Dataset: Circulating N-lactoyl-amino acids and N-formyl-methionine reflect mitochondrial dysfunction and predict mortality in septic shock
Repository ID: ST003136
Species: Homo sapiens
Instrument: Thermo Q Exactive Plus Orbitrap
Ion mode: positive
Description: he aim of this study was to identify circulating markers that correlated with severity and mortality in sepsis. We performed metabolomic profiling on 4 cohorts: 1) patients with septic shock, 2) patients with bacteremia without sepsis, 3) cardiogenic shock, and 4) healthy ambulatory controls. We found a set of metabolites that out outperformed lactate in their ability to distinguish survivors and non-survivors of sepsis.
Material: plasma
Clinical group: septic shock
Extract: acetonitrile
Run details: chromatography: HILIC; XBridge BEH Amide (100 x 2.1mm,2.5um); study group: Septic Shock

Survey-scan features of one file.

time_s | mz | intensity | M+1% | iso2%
247 | 80.050 | 4.0e5 | - | -
247 | 595.349 | 2.9e5 | - | -
247 | 93.070 | 2.7e5 | - | -
247 | 303.170 | 2.7e5 | - | -
247 | 148.076 | 2.5e5 | - | -
247 | 479.127 | 2.5e5 | - | -
247 | 911.997 | 2.5e5 | - | -
247 | 436.122 | 2.3e5 | - | -
247 | 481.132 | 1.8e5 | - | -
247 | 609.328 | 1.8e5 | - | -
247 | 170.092 | 1.6e5 | - | -
247 | 782.567 | 1.4e5 | - | -
247 | 119.073 | 1.4e5 | - | -
247 | 79.054 | 1.3e5 | - | -
247 | 587.286 | 1.3e5 | - | -
247 | 760.583 | 1.0e5 | - | -
247 | 618.535 | 1.0e5 | - | -
247 | 417.166 | 9.6e4 | - | -
247 | 668.398 | 8.5e4 | - | -
247 | 164.925 | 8.2e4 | - | -
247 | 321.181 | 7.6e4 | - | -
247 | 147.113 | 7.5e4 | - | -
247 | 78.046 | 6.8e4 | - | -
247 | 810.598 | 6.0e4 | - | -
247 | 786.599 | 5.9e4 | - | -
247 | 115.039 | 5.4e4 | - | -
247 | 301.155 | 5.3e4 | - | -
247 | 317.161 | 5.3e4 | - | -
247 | 312.155 | 5.1e4 | - | -
247 | 127.087 | 4.8e4 | - | -
248 | 253.056 | 1.1e6 | 13 | -
248 | 136.076 | 1.0e6 | 10 | -
248 | 247.048 | 8.5e5 | 13 | -
248 | 723.881 | 3.8e5 | 26 | 47
248 | 85.028 | 3.3e5 | - | -
248 | 234.167 | 2.6e5 | - | -
248 | 163.086 | 2.6e5 | - | -
248 | 894.010 | 2.4e5 | - | -
248 | 198.062 | 2.1e5 | - | -
248 | 115.075 | 2.0e5 | - | -
248 | 685.924 | 1.9e5 | - | -
248 | 102.046 | 1.9e5 | - | -
248 | 220.108 | 1.9e5 | - | -
248 | 174.055 | 1.8e5 | - | -
248 | 397.111 | 1.8e5 | - | -
248 | 297.106 | 1.3e5 | - | -
248 | 173.081 | 1.3e5 | - | -
248 | 912.929 | 1.3e5 | - | -
248 | 105.070 | 1.2e5 | - | -
248 | 371.124 | 1.1e5 | - | -
248 | 440.117 | 1.1e5 | - | -
248 | 156.077 | 9.7e4 | - | -
248 | 220.044 | 8.5e4 | - | -
248 | 224.095 | 7.2e4 | - | -
248 | 288.086 | 6.5e4 | - | -
248 | 470.095 | 6.3e4 | - | -
248 | 97.065 | 6.2e4 | - | -
248 | 104.062 | 6.1e4 | - | -
248 | 615.315 | 5.4e4 | - | -
248 | 382.272 | 4.9e4 | - | -
249 | 303.095 | 8.1e5 | - | -
249 | 281.113 | 7.8e5 | - | -
249 | 707.907 | 6.7e5 | 30 | 40
249 | 702.952 | 4.3e5 | 31 | 28
249 | 646.416 | 2.7e5 | 39 | -
249 | 296.149 | 2.6e5 | - | -
249 | 477.213 | 2.3e5 | - | -
249 | 534.312 | 1.9e5 | - | -
249 | 430.161 | 1.9e5 | - | -
249 | 275.124 | 1.7e5 | - | -
249 | 236.171 | 1.4e5 | - | -
249 | 226.024 | 1.2e5 | - | -
249 | 513.299 | 1.1e5 | - | -
249 | 652.374 | 9.0e4 | - | -
249 | 203.053 | 8.9e4 | - | -
249 | 375.098 | 8.8e4 | - | -
249 | 673.353 | 7.9e4 | - | -
249 | 599.236 | 7.8e4 | - | -
249 | 528.198 | 7.0e4 | - | -
249 | 74.071 | 6.5e4 | - | -
251 | 114.091 | 4.4e5 | - | -
251 | 490.285 | 4.3e5 | - | -
251 | 149.019 | 2.7e5 | - | -
251 | 359.124 | 2.3e5 | - | -
251 | 651.371 | 1.3e5 | - | -
251 | 228.026 | 1.1e5 | - | -
251 | 117.114 | 8.4e4 | - | -
251 | 664.369 | 7.1e4 | - | -
251 | 191.081 | 4.1e4 | - | -
252 | 446.259 | 9.1e5 | - | -
252 | 326.146 | 3.0e5 | - | -
252 | 154.061 | 2.6e5 | - | -
252 | 80.948 | 2.0e5 | - | -
252 | 135.003 | 1.7e5 | - | -
252 | 304.212 | 1.5e5 | - | -
252 | 268.009 | 1.3e5 | - | -
252 | 261.094 | 1.1e5 | - | -
252 | 267.114 | 1.1e5 | - | -
252 | 203.139 | 1.1e5 | - | -
252 | 244.079 | 1.0e5 | - | -
252 | 99.067 | 8.1e4 | - | -
252 | 138.013 | 6.0e4 | - | -
252 | 323.160 | 5.3e4 | - | -
252 | 197.001 | 5.0e4 | - | -
252 | 89.035 | 4.9e4 | - | -
253 | 246.108 | 1.0e6 | 8 | -
253 | 133.099 | 7.4e5 | 11 | -
253 | 176.066 | 4.7e5 | - | -
253 | 132.051 | 2.9e5 | - | -
253 | 223.021 | 2.6e5 | - | -
253 | 451.136 | 1.8e5 | - | -
253 | 217.068 | 1.6e5 | - | -
253 | 589.301 | 1.5e5 | - | -
253 | 176.139 | 9.9e4 | - | -
253 | 132.116 | 9.6e4 | - | -
253 | 657.312 | 7.8e4 | - | -
253 | 462.233 | 4.7e4 | - | -
254 | 115.087 | 7.0e5 | - | -
254 | 815.817 | 6.7e5 | - | -
254 | 693.362 | 3.7e5 | 31 | -
254 | 407.189 | 2.5e5 | - | -
254 | 257.074 | 1.5e5 | - | -
254 | 75.031 | 9.7e4 | - | -
254 | 130.159 | 5.2e4 | - | -
254 | 93.021 | 5.2e4 | - | -
254 | 418.143 | 5.1e4 | - | -
254 | 101.035 | 4.8e4 | - | -
255 | 363.162 | 7.6e5 | - | -
255 | 981.951 | 7.3e5 | 29 | -
255 | 985.946 | 5.7e5 | 36 | -
255 | 86.426 | 5.1e5 | - | -
255 | 101.104 | 3.1e5 | - | -
255 | 87.093 | 2.8e5 | - | -
255 | 88.430 | 2.5e5 | - | -
255 | 341.180 | 2.0e5 | - | -
255 | 188.092 | 9.5e4 | - | -
255 | 249.116 | 7.3e4 | - | -
255 | 161.092 | 6.9e4 | - | -
255 | 73.028 | 6.8e4 | - | -
255 | 113.071 | 6.4e4 | - | -
255 | 248.043 | 5.9e4 | - | -
256 | 794.917 | 7.5e5 | - | -
256 | 173.128 | 7.0e5 | - | -
256 | 794.948 | 6.5e5 | - | -
256 | 297.154 | 5.3e5 | - | -
256 | 100.991 | 3.7e5 | - | -
256 | 335.110 | 1.4e5 | - | -
256 | 88.317 | 1.4e5 | - | -
256 | 173.092 | 1.2e5 | - | -
256 | 159.076 | 1.2e5 | - | -
256 | 472.275 | 1.1e5 | - | -
256 | 898.935 | 1.1e5 | - | -
256 | 104.769 | 9.7e4 | - | -
256 | 266.106 | 6.6e4 | - | -
256 | 147.149 | 6.5e4 | - | -
256 | 227.236 | 6.0e4 | - | -
256 | 206.067 | 5.2e4 | - | -
256 | 675.323 | 4.8e4 | - | -
258 | 353.219 | 7.3e5 | 40 | -
258 | 705.432 | 3.6e5 | 38 | -
258 | 86.093 | 2.9e5 | - | -
258 | 132.066 | 2.3e5 | - | -
258 | 90.055 | 2.3e5 | - | -
258 | 558.882 | 2.0e5 | - | -
258 | 891.941 | 1.9e5 | - | -
258 | 230.139 | 1.9e5 | - | -
258 | 88.542 | 9.1e4 | - | -
258 | 386.984 | 8.6e4 | - | -
258 | 97.076 | 8.4e4 | - | -
258 | 190.107 | 8.1e4 | - | -
258 | 659.805 | 8.0e4 | - | -
258 | 655.297 | 7.2e4 | - | -
258 | 495.237 | 7.0e4 | - | -
258 | 199.180 | 5.9e4 | - | -
258 | 279.159 | 5.9e4 | - | -
258 | 531.893 | 5.4e4 | - | -
258 | 82.053 | 4.8e4 | - | -
259 | 88.318 | 1.0e6 | - | -
259 | 267.059 | 3.4e5 | - | -
259 | 286.061 | 2.4e5 | - | -
259 | 92.877 | 2.2e5 | - | -
259 | 86.539 | 2.1e5 | - | -
259 | 313.931 | 1.9e5 | - | -
259 | 818.888 | 1.4e5 | - | -
259 | 198.719 | 1.4e5 | - | -
259 | 640.370 | 1.4e5 | - | -
259 | 408.179 | 1.1e5 | - | -
259 | 479.201 | 8.4e4 | - | -
259 | 413.070 | 7.3e4 | - | -
259 | 187.058 | 7.1e4 | - | -
259 | 560.307 | 6.3e4 | - | -
259 | 93.065 | 4.8e4 | - | -
260 | 384.223 | 4.3e5 | - | -
260 | 245.077 | 3.5e5 | - | -
260 | 324.058 | 3.4e5 | - | -
260 | 125.004 | 2.8e5 | - | -
260 | 352.053 | 2.2e5 | - | -
260 | 291.084 | 2.1e5 | - | -
260 | 414.053 | 1.8e5 | - | -
260 | 581.123 | 1.5e5 | - | -
260 | 156.023 | 1.5e5 | - | -
260 | 618.385 | 1.5e5 | - | -
260 | 598.088 | 1.4e5 | - | -
260 | 563.246 | 1.3e5 | - | -
260 | 604.109 | 1.2e5 | - | -
260 | 209.056 | 1.2e5 | - | -
260 | 200.092 | 1.1e5 | - | -
260 | 568.348 | 6.9e4 | - | -
260 | 170.081 | 6.1e4 | - | -
260 | 140.999 | 6.1e4 | - | -
260 | 70.065 | 5.7e4 | - | -
260 | 392.287 | 4.7e4 | - | -
261 | 142.086 | 6.1e5 | - | -
261 | 263.139 | 3.9e5 | - | -
261 | 586.358 | 3.2e5 | - | -
261 | 558.290 | 2.8e5 | 22 | -
261 | 126.012 | 2.3e5 | - | -
261 | 368.048 | 2.2e5 | - | -
261 | 167.027 | 1.9e5 | - | -
261 | 539.185 | 1.7e5 | 28 | -
261 | 210.021 | 1.3e5 | - | -
261 | 454.096 | 1.2e5 | - | -
261 | 277.045 | 1.0e5 | - | -
261 | 200.997 | 9.6e4 | - | -
261 | 347.222 | 9.3e4 | - | -
261 | 120.281 | 7.9e4 | - | -
261 | 310.690 | 7.7e4 | - | -
261 | 231.170 | 7.0e4 | - | -
261 | 224.115 | 5.6e4 | - | -
261 | 155.045 | 5.4e4 | - | -
261 | 137.070 | 5.3e4 | - | -
262 | 519.088 | 5.1e5 | 21 | -
262 | 258.074 | 4.5e5 | - | -
262 | 202.108 | 3.2e5 | - | -
262 | 289.060 | 1.7e5 | - | -
262 | 615.373 | 1.2e5 | - | -
262 | 200.128 | 1.1e5 | - | -
262 | 184.097 | 9.9e4 | - | -
262 | 184.528 | 8.8e4 | - | -
262 | 134.118 | 8.2e4 | - | -
262 | 217.107 | 5.1e4 | - | -
263 | 88.076 | 7.9e5 | 5 | -
263 | 226.128 | 4.8e5 | - | -
263 | 80.049 | 4.6e5 | 7 | -
263 | 340.196 | 2.7e5 | - | -
263 | 163.096 | 2.2e5 | - | -
263 | 159.149 | 2.0e5 | - | -
263 | 632.400 | 1.4e5 | - | -
263 | 616.369 | 1.2e5 | - | -
263 | 304.161 | 1.2e5 | - | -
263 | 279.134 | 1.1e5 | - | -
263 | 403.320 | 9.1e4 | - | -
263 | 159.113 | 8.7e4 | - | -
263 | 103.039 | 6.3e4 | - | -
263 | 87.045 | 5.0e4 | - | -
263 | 228.232 | 4.5e4 | - | -
263 | 638.353 | 4.5e4 | - | -
265 | 100.076 | 7.8e5 | - | -
265 | 221.092 | 6.4e5 | - | -
265 | 160.097 | 3.7e5 | - | -
265 | 118.123 | 3.5e5 | - | -
265 | 268.090 | 1.9e5 | - | -
265 | 237.087 | 1.2e5 | - | -
265 | 240.084 | 1.1e5 | - | -
265 | 322.176 | 8.5e4 | - | -
265 | 344.158 | 8.3e4 | - | -
265 | 919.885 | 8.1e4 | - | -
265 | 321.181 | 6.7e4 | - | -
265 | 176.139 | 5.8e4 | - | -
265 | 485.275 | 4.3e4 | - | -
266 | 132.106 | 9.2e5 | - | -
266 | 199.063 | 4.8e5 | - | -
266 | 348.238 | 3.0e5 | - | -
266 | 319.165 | 2.0e5 | - | -
266 | 274.165 | 1.9e5 | - | -
266 | 164.071 | 1.4e5 | - | -
266 | 267.114 | 9.8e4 | - | -
266 | 243.074 | 9.0e4 | - | -
266 | 82.065 | 8.8e4 | - | -
266 | 88.870 | 7.9e4 | - | -
266 | 171.113 | 6.2e4 | - | -
266 | 141.066 | 5.7e4 | - | -
266 | 261.095 | 4.6e4 | - | -
267 | 132.097 | 8.0e5 | - | -
267 | 906.940 | 7.6e5 | 25 | -
267 | 132.098 | 6.3e5 | - | -
267 | 337.175 | 5.1e5 | 19 | -
267 | 221.045 | 4.6e5 | - | -
267 | 205.155 | 4.2e5 | - | -
267 | 158.081 | 3.3e5 | - | -
267 | 188.128 | 2.1e5 | - | -
267 | 392.095 | 9.8e4 | - | -
267 | 115.075 | 9.5e4 | - | -
267 | 217.068 | 9.0e4 | - | -
267 | 135.109 | 4.4e4 | - | -
267 | 70.073 | 4.4e4 | - | -
267 | 821.825 | 4.2e4 | - | -
268 | 815.816 | 5.9e5 | - | -
268 | 176.066 | 3.6e5 | - | -
268 | 148.097 | 3.3e5 | - | -
268 | 72.081 | 2.3e5 | - | -
268 | 194.079 | 2.2e5 | - | -
268 | 928.921 | 2.2e5 | 29 | 29
268 | 132.154 | 1.3e5 | - | -
268 | 132.052 | 1.2e5 | - | -
268 | 156.065 | 1.1e5 | - | -
268 | 324.080 | 9.1e4 | - | -
268 | 297.106 | 8.4e4 | - | -
268 | 98.060 | 8.0e4 | - | -
268 | 817.817 | 7.4e4 | - | -
268 | 99.067 | 6.9e4 | - | -
268 | 89.071 | 6.1e4 | - | -
268 | 462.233 | 5.8e4 | - | -
268 | 131.084 | 5.6e4 | - | -
268 | 195.069 | 5.2e4 | - | -
268 | 180.063 | 4.5e4 | - | -
268 | 116.082 | 4.5e4 | - | -
268 | 883.825 | 4.2e4 | 76 | -
269 | 122.081 | 1.0e6 | - | -
269 | 86.060 | 7.5e5 | - | -
269 | 129.102 | 5.5e5 | - | -
269 | 353.192 | 2.8e5 | - | -
269 | 430.161 | 2.1e5 | 22 | -
269 | 182.081 | 1.9e5 | - | -
269 | 192.123 | 1.5e5 | - | -
269 | 120.066 | 1.4e5 | - | -
269 | 165.014 | 1.1e5 | - | -
269 | 208.094 | 9.1e4 | - | -
269 | 859.798 | 7.1e4 | - | -
269 | 89.035 | 5.8e4 | - | -
269 | 470.095 | 4.3e4 | - | -
271 | 184.058 | 7.8e5 | - | -
271 | 162.076 | 7.7e5 | - | -
271 | 222.097 | 7.1e5 | 7 | -
271 | 186.076 | 5.1e5 | - | -
271 | 128.071 | 4.3e5 | 7 | -
271 | 138.055 | 3.4e5 | - | -
271 | 465.169 | 3.4e5 | - | -
271 | 359.124 | 3.1e5 | 16 | -
271 | 206.040 | 2.9e5 | - | -
271 | 199.058 | 2.6e5 | - | -
271 | 277.176 | 2.4e5 | - | -
271 | 951.911 | 2.1e5 | - | -
271 | 128.954 | 1.8e5 | - | -
271 | 857.801 | 1.7e5 | - | -
271 | 230.139 | 1.5e5 | - | -
271 | 126.055 | 1.4e5 | - | -
271 | 538.149 | 1.3e5 | - | -
271 | 587.361 | 1.1e5 | - | -
271 | 96.044 | 9.9e4 | - | -
271 | 386.124 | 9.1e4 | - | -
271 | 585.270 | 8.7e4 | - | -
271 | 592.369 | 8.4e4 | - | -
271 | 73.076 | 8.0e4 | - | -
271 | 289.071 | 6.8e4 | - | -
271 | 364.166 | 6.6e4 | - | -
271 | 321.078 | 6.6e4 | - | -
271 | 263.056 | 6.5e4 | - | -
271 | 95.060 | 5.7e4 | - | -
271 | 151.084 | 5.6e4 | - | -
271 | 137.071 | 5.4e4 | - | -
271 | 127.087 | 4.9e4 | - | -
271 | 285.106 | 4.8e4 | - | -
271 | 330.098 | 4.6e4 | - | -
271 | 111.092 | 4.6e4 | - | -
271 | 252.107 | 4.5e4 | - | -
271 | 103.050 | 4.0e4 | - | -
271 | 185.128 | 4.0e4 | - | -
272 | 262.038 | 8.4e5 | 12 | -
272 | 187.058 | 5.3e5 | - | -
272 | 306.002 | 2.2e5 | - | -
272 | 284.020 | 1.6e5 | - | -
272 | 121.040 | 1.6e5 | - | -
272 | 120.102 | 1.2e5 | - | -
272 | 215.064 | 1.0e5 | - | -
272 | 182.102 | 1.0e5 | - | -
272 | 200.128 | 1.0e5 | - | -
272 | 501.198 | 9.7e4 | - | -
272 | 170.118 | 8.7e4 | - | -
272 | 72.044 | 8.4e4 | - | -
272 | 80.948 | 8.3e4 | - | -
272 | 288.087 | 7.9e4 | - | -
272 | 234.087 | 5.5e4 | - | -
272 | 375.098 | 5.4e4 | - | -
272 | 93.045 | 5.3e4 | - | -
272 | 146.980 | 4.7e4 | - | -
272 | 335.103 | 4.4e4 | - | -
272 | 126.066 | 4.4e4 | - | -
273 | 132.066 | 8.9e5 | - | -
273 | 926.912 | 7.9e5 | - | -
273 | 102.055 | 4.5e5 | - | -
273 | 85.028 | 3.3e5 | - | -
273 | 144.066 | 2.6e5 | - | -
273 | 243.139 | 2.4e5 | - | -
273 | 148.114 | 2.1e5 | - | -
273 | 87.026 | 1.8e5 | - | -
273 | 158.118 | 1.5e5 | - | -
273 | 220.151 | 1.2e5 | - | -
273 | 76.039 | 9.4e4 | - | -
273 | 240.121 | 8.4e4 | - | -
